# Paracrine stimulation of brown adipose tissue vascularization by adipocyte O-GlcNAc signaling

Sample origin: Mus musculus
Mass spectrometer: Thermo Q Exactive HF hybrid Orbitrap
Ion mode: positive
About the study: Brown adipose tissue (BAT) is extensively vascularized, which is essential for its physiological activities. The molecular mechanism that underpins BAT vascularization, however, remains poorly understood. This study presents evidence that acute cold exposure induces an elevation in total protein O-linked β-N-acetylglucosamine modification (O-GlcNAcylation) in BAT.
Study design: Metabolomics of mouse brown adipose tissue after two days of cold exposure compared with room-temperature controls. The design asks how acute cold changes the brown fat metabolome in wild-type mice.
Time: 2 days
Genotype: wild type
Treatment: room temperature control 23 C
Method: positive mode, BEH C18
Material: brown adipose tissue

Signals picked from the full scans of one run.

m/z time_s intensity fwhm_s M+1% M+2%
150.9690 596 7.1e5 10 - -
145.9546 596 7.0e5 10 - -
125.9864 596 6.7e5 10 - -
177.0072 596 5.0e5 8 - -
177.9809 596 4.4e5 10 - -
334.3104 596 4.2e5 5 - -
178.9851 596 3.7e5 6 - -
100.9569 596 3.5e5 10 - -
139.9635 596 3.1e5 10 - -
102.9704 596 3.0e5 9 - -
99.9353 596 5.7e5 10 - -
325.2112 597 9.9e5 3 15 -
356.2922 597 4.9e5 4 - -
328.3208 597 4.4e5 3 - -
278.2454 598 4.5e6 6 18 -
466.3294 598 3.9e6 3 23 -
379.2606 598 2.8e6 2 - -
301.2113 598 2.6e6 3 16 -
374.3053 598 2.0e6 3 - -
357.2787 598 1.2e6 3 - -
457.2564 598 6.8e5 2 - -
435.2741 598 5.6e5 3 - -
315.1624 598 4.3e5 3 - -
156.0997 598 3.6e5 6 - -
234.0584 598 3.3e5 73 - -
836.6133 598 3.1e5 4 - -
327.2205 598 3.6e6 3 16 -
343.1929 598 3.4e6 3 19 26
302.2454 598 3.2e6 7 - -
311.1667 598 2.3e6 3 15 50
313.2048 598 2.1e6 3 15 -
352.1932 598 2.1e6 3 20 39
551.4356 598 1.6e6 2 40 -
343.2691 598 1.5e6 3 14 -
342.1960 598 1.3e6 3 - -
310.1697 598 1.2e6 3 14 28
256.0403 598 1.1e6 7 13 -
341.1998 598 1.1e6 3 16 -
90.9767 598 6.9e5 3 - -
384.2195 598 6.6e5 3 - -
375.2194 598 6.4e5 2 - -
351.1962 598 6.2e5 3 - -
386.2198 598 5.4e5 3 - -
361.2798 598 5.1e5 2 - -
329.1772 598 4.8e5 3 - -
375.2954 598 4.3e5 2 - -
336.2209 598 3.5e5 3 - -
356.1892 598 3.4e5 3 - -
271.2631 598 2.9e5 3 - -
347.1886 598 2.9e5 2 - -
352.2457 599 2.9e6 8 - -
279.1016 599 2.3e6 106 - -
279.1591 599 2.2e6 58 - -
301.1410 599 1.7e6 63 - -
567.5826 599 1.4e6 2 - -
322.2504 599 1.4e6 3 - -
71.0724 599 1.1e6 2 - -
290.3028 599 1.1e6 3 - -
240.1571 599 1.0e6 64 - -
71.0731 599 7.9e5 2 - -
76.5678 599 7.1e5 3 - -
565.5670 599 7.0e5 2 33 -
455.3346 599 6.2e5 2 - -
587.5491 599 5.5e5 3 - -
321.2426 599 5.5e5 4 - -
329.3524 599 5.3e5 2 - -
76.5685 599 4.9e5 2 - -
203.0317 599 4.4e5 7 - -
253.1410 599 4.3e5 17 - -
267.1566 599 4.2e5 17 - -
311.2429 599 4.1e5 2 - -
339.2880 599 4.0e5 4 - -
163.0755 599 3.0e5 34 - -
347.1253 599 1.4e6 101 - -
296.2194 599 9.5e5 10 17 -
140.0684 599 7.9e5 8 - -
210.1103 600 1.8e6 7 11 -
360.3236 600 1.7e6 5 27 -
333.2791 600 8.8e5 3 - -
303.2487 600 6.6e5 6 - -
353.2492 600 5.1e5 7 - -
288.2872 600 3.5e5 7 - -
226.1415 600 2.8e5 11 - -
603.4667 601 5.0e6 3 39 7
337.2586 601 4.6e6 3 18 15
369.2087 601 4.3e6 3 24 19
336.1853 601 4.2e6 3 22 42
353.2362 601 3.4e6 3 18 -
380.2093 601 3.1e6 3 18 41
350.3052 601 2.8e6 2 - -
617.5115 601 2.4e6 4 49 18
378.2089 601 2.4e6 3 19 -
339.2204 601 2.3e6 4 19 -
348.2662 601 2.2e6 3 - -
305.2450 601 2.0e6 3 21 -
206.1390 601 1.8e6 194 - -
316.3183 601 1.7e6 2 - -
355.3681 601 1.5e6 3 - -
77.5762 601 1.5e6 2 - -
619.4376 601 1.3e6 3 48 -
341.1781 601 1.3e6 3 - -
367.2155 601 1.2e6 4 31 -
293.2838 601 1.2e6 2 - -
368.2117 601 1.2e6 3 - -
77.5770 601 1.1e6 2 - -
355.1929 601 1.1e6 4 19 -
612.5559 601 1.1e6 3 32 -
76.0758 601 1.0e6 3 - -
83.0717 601 1.0e6 2 - -
259.2461 601 9.6e5 7 - -
186.1491 601 9.4e5 89 - -
591.5830 601 8.9e5 2 - -
305.2325 601 8.1e5 3 - -
618.4414 601 8.0e5 3 - -
83.0725 601 7.5e5 2 - -
335.1870 601 7.0e5 3 - -
643.5274 601 6.6e5 4 43 -
284.2858 601 6.0e5 6 - -
587.4891 601 5.7e5 3 - -
369.2849 601 5.5e5 2 - -
377.2119 601 5.1e5 3 - -
814.6324 601 4.7e5 5 - -
148.0970 601 4.3e5 7 - -
247.2420 601 4.2e5 3 - -
300.2897 601 4.1e5 4 - -
136.0619 601 3.9e5 3 - -
178.1076 601 3.7e5 68 - -
297.2786 601 3.2e5 6 - -
638.5720 601 3.0e5 4 - -
364.2061 601 3.0e5 2 - -
213.1851 601 2.9e5 4 - -
106.0864 601 3.3e6 95 - -
265.2526 601 2.0e6 3 18 -
368.2009 601 9.1e5 3 - -
375.2506 601 5.7e5 2 - -
370.2949 601 4.4e5 2 - -
128.0706 601 3.0e5 10 - -
391.2842 602 3.7e6 2 27 -
345.2399 602 3.4e6 3 24 -
149.0235 602 2.5e6 105 9 -
413.2662 602 2.3e6 2 26 -
365.3237 602 1.8e6 3 - -
690.6004 602 1.2e6 2 - -
280.1049 602 5.3e5 28 - -
163.0392 602 3.7e5 183 - -
162.1126 602 3.2e5 23 - -
205.0862 602 3.2e5 41 - -
399.1778 602 3.0e5 8 - -
282.2040 602 3.0e5 8 - -
171.1494 602 3.0e5 102 - -
439.2554 602 2.9e5 7 - -
739.6063 603 4.2e6 2 46 -
397.2714 603 3.8e6 2 22 -
267.2682 603 1.4e6 3 - -
95.3228 603 1.3e6 2 - -
325.1434 603 1.2e6 70 - -
95.3238 603 9.9e5 2 - -
224.1858 603 8.7e5 173 - -
163.1331 603 6.0e5 184 - -
404.3735 603 5.4e5 2 - -
679.5182 603 5.4e5 4 - -
388.3421 603 4.7e5 2 - -
449.2851 603 4.1e5 4 - -
695.4904 603 3.4e5 3 - -
285.2787 603 3.3e5 2 - -
320.2558 603 3.0e5 7 - -
365.1359 603 3.0e5 24 - -
393.2975 603 1.1e6 2 - -
371.3155 603 8.4e5 2 - -
378.2892 603 7.2e5 2 56 -
318.2406 603 3.9e5 18 - -
443.2682 604 1.0e6 3 - -
459.2405 604 5.4e5 2 - -
256.2272 604 5.3e5 6 - -
208.1405 604 3.9e5 2 - -
199.1352 604 4.1e5 2 - -
184.9858 604 4.0e5 70 - -
347.2256 605 2.2e6 3 18 -
363.1981 605 2.0e6 3 - -
365.1985 605 6.6e5 2 - -
362.2010 605 6.4e5 2 - -
353.2426 605 6.0e5 3 - -
376.3209 605 3.5e5 2 - -
309.2788 605 3.3e5 3 - -
336.3260 606 3.2e6 3 24 -
358.3080 606 2.3e6 2 13 -
489.3135 606 5.7e5 2 - -
331.2482 606 4.6e5 2 - -
511.2957 606 3.8e5 2 - -
351.2881 606 3.7e5 4 - -
134.9966 607 9.4e5 7 - -
317.2449 608 4.6e5 2 - -
319.1944 608 3.2e5 13 - -
436.3212 609 4.7e5 2 - -
351.1980 609 3.8e5 2 - -
335.2258 610 5.5e5 3 - -
134.9966 611 1.0e6 3 - -
643.5276 611 1.0e6 6 54 11
638.5721 611 4.5e5 5 46 -
143.9592 612 3.0e6 156 - -
125.9864 612 9.7e5 11 - -
298.3104 613 1.4e6 3 20 -
320.2923 613 5.6e5 3 - -
357.3839 614 3.8e5 2 - -
334.3079 615 2.6e6 3 22 -
125.9864 615 9.8e5 5 - -
371.3005 616 4.3e5 2 - -
323.2256 616 2.8e6 3 21 -
355.2519 616 1.4e6 3 - -
371.2243 616 1.2e6 3 - -
339.1981 616 7.9e5 3 - -
380.2246 616 6.0e5 3 - -
241.1775 616 5.5e5 155 - -
341.2362 616 5.4e5 3 - -
329.2426 616 5.4e5 2 - -
338.2013 616 4.9e5 3 - -
370.2273 616 4.9e5 3 - -
341.1985 616 3.8e5 2 - -
369.2312 616 3.6e5 2 - -
499.2754 617 3.0e6 3 26 -
494.3200 617 2.3e6 3 30 -
477.2934 617 1.1e6 3 30 -
220.1545 618 6.1e5 195 - -
344.3497 618 5.6e5 2 - -
522.3516 618 3.7e5 3 - -
369.3839 618 3.5e5 3 - -
675.6759 619 3.9e6 2 49 14
383.3996 619 1.9e6 3 29 -
349.2413 619 1.7e6 2 19 -
697.6580 619 1.5e6 2 45 -
376.2976 619 1.2e6 3 27 -
365.2136 619 1.1e6 3 - -
422.2943 619 1.0e6 3 23 -
84.5840 619 7.8e5 3 - -
619.6136 619 6.3e5 3 37 -
188.6482 619 5.8e5 3 - -
438.2665 619 5.8e5 3 - -
84.5848 619 5.3e5 3 - -
364.2167 619 5.3e5 2 - -
321.3151 619 4.3e5 3 - -
90.0795 619 4.1e5 3 - -
419.3157 619 3.7e5 6 - -
226.6744 619 3.4e5 3 - -
90.0804 619 3.0e5 2 - -
134.9966 619 1.3e6 25 - -
209.0520 619 4.3e5 179 - -
125.9864 620 9.9e5 3 - -
409.3289 620 6.5e5 2 - -
638.5723 621 3.1e5 5 48 -
643.5276 622 8.4e5 5 39 -
647.4591 622 7.4e5 5 48 -
379.3182 622 4.9e5 3 - -
320.2349 627 3.3e5 21 - -
125.9864 627 1.0e6 9 - -
670.4684 629 6.2e5 3 43 -
161.0123 631 4.3e6 32 - -
536.1664 634 3.5e5 3 - -
255.2683 634 4.0e5 3 - -
340.3573 637 1.3e6 3 21 -
362.3394 637 6.1e5 3 27 -
161.0123 638 4.2e6 4 - -
366.3730 639 1.5e6 3 27 -
388.3550 639 1.0e6 3 27 -
134.9966 641 1.4e6 7 - -
90.9768 641 3.9e5 149 - -
200.0896 642 3.0e5 153 - -
615.5799 643 5.5e5 5 39 -
161.0123 644 4.2e6 5 - -
593.5988 644 4.1e5 5 50 -
134.9966 649 1.4e6 10 - -
125.9864 650 1.0e6 13 - -
813.6849 652 3.0e5 6 49 -
426.3195 653 3.2e5 7 52 -
161.0123 654 4.7e6 12 - -
88.0216 656 3.4e5 186 - -
130.0865 657 3.7e5 187 - -
830.5703 660 3.3e5 4 - -
619.5273 661 8.7e5 6 43 -
579.5353 661 3.0e5 4 - -
413.7385 662 3.1e5 3 41 -
134.9966 663 1.4e6 9 - -
756.5536 663 2.8e5 3 62 -
283.2995 664 4.3e5 4 - -
134.9966 665 1.3e6 2 - -
422.7620 665 2.9e5 3 - -
128.0708 666 4.2e5 88 - -
161.0123 667 4.8e6 13 - -
613.5168 668 2.8e5 41 - -
134.9966 669 1.4e6 8 - -
782.5695 670 2.3e6 3 46 12
410.7619 670 1.6e6 3 43 -
804.5518 670 9.0e5 3 54 -
418.7481 670 4.8e5 3 54 -
418.2499 670 3.6e5 3 - -
619.5274 672 7.8e5 6 35 -
614.5717 673 2.8e5 6 - -
158.0967 674 4.6e5 185 - -
134.9966 675 1.4e6 6 - -
135.1210 676 4.6e5 175 - -
125.9864 676 1.1e6 18 - -
806.5700 678 4.9e5 4 57 -
422.7621 678 4.9e5 3 50 -
134.9966 680 1.4e6 5 - -
764.5222 680 9.3e5 3 45 -
401.7384 680 9.0e5 3 44 -
663.4542 682 3.6e6 4 49 11
685.4353 682 2.4e6 4 49 12
680.4800 682 4.2e5 4 47 -
708.5117 682 3.7e5 5 54 -
790.5383 684 6.4e5 4 49 -
782.5695 684 6.7e5 4 50 -
414.7463 684 6.2e5 4 56 -
410.7619 685 4.5e5 4 49 -
389.7385 687 3.6e5 3 41 -
740.5233 687 2.9e5 3 - -
101.0085 689 4.7e6 103 - -
134.9966 689 1.5e6 7 - -
125.9864 689 1.0e6 7 - -
398.7619 691 2.9e6 4 46 -
780.5514 691 2.1e6 4 47 11
406.7478 691 9.8e5 4 46 -
406.2496 691 5.9e5 4 - -
390.7731 691 4.7e5 4 59 -
766.5379 691 3.3e5 3 49 -
402.7463 692 2.8e5 4 34 -
784.5852 694 2.1e6 3 50 12
411.7698 694 1.3e6 3 45 -
806.5676 694 9.2e5 3 47 -
748.5272 694 4.1e5 4 44 -
419.7557 694 3.1e5 3 70 -
393.7410 696 2.9e5 4 59 -
79.0213 696 2.8e5 176 - -
742.5389 697 5.3e5 4 41 -
390.7463 697 5.3e5 4 39 -
152.0200 698 4.4e5 170 - -
134.9966 698 1.5e6 8 - -
133.0348 699 4.3e6 103 - -
311.3308 701 3.1e5 5 - -
217.1048 702 1.1e6 173 - -
125.9864 702 1.0e6 28 - -
86.0966 702 2.9e5 187 - -
360.3237 702 1.1e6 36 29 -
172.0946 703 3.6e6 14 - -
381.7410 703 2.9e5 3 35 -
134.9966 704 1.5e6 6 - -
129.0524 704 8.9e5 167 - -
141.9588 706 4.9e6 7 - -
134.9966 706 1.4e6 6 - -
87.0822 706 4.3e5 7 - -
133.0348 708 3.9e6 5 - -
537.3959 708 9.0e5 3 26 -
199.1308 710 3.5e5 158 - -
559.5176 710 3.6e6 4 39 6
537.5364 710 3.2e6 5 38 7
288.2448 710 5.3e5 4 48 -
100.1122 711 2.6e6 175 - -
436.7776 713 2.7e5 4 67 -
639.4964 715 4.3e5 3 39 -
141.9588 716 4.8e6 17 - -
134.9966 716 1.6e6 10 - -
74.0965 716 3.3e5 184 - -
167.1045 716 2.8e5 139 - -
734.5698 716 2.8e5 3 - -
415.7542 717 5.6e5 5 55 -
792.5541 718 5.3e5 5 42 -
760.5848 719 1.2e6 5 40 -
782.5669 719 3.3e5 5 59 -
399.7697 720 8.1e5 5 42 -
125.9864 721 1.0e6 3 - -
133.0348 721 4.4e6 15 - -
111.0207 721 2.8e5 169 - -
408.3085 722 4.0e5 37 30 -
171.0994 722 3.4e5 160 - -
215.1256 722 3.3e5 155 - -
261.1309 723 6.8e5 190 12 -
424.7776 723 3.7e5 5 59 -
228.1208 723 5.1e5 155 - -
141.0888 723 4.8e5 172 - -
810.6015 723 4.4e5 5 55 -
134.9966 724 1.5e6 9 - -
185.1151 725 1.6e6 161 - -
125.9864 727 1.0e6 17 - -
403.7541 727 5.9e5 3 45 -
768.5537 727 6.9e5 4 36 -
130.1592 728 8.1e5 186 - -
141.0313 729 7.1e5 171 - -
404.7888 730 4.0e5 5 61 -
413.7809 730 2.9e5 5 - -
161.0123 731 4.9e6 5 - -
786.6007 731 4.1e6 4 46 13
412.7776 731 2.1e6 5 53 -
808.5831 731 1.7e6 4 45 13
420.7636 731 5.8e5 5 52 -
420.2654 731 3.5e5 5 - -
116.1072 733 7.2e5 174 - -
134.9966 734 1.5e6 8 - -
90.0915 734 2.4e6 178 - -
98.0966 734 4.6e5 171 - -
141.9588 735 4.5e6 20 - -
352.2458 736 8.5e5 25 - -
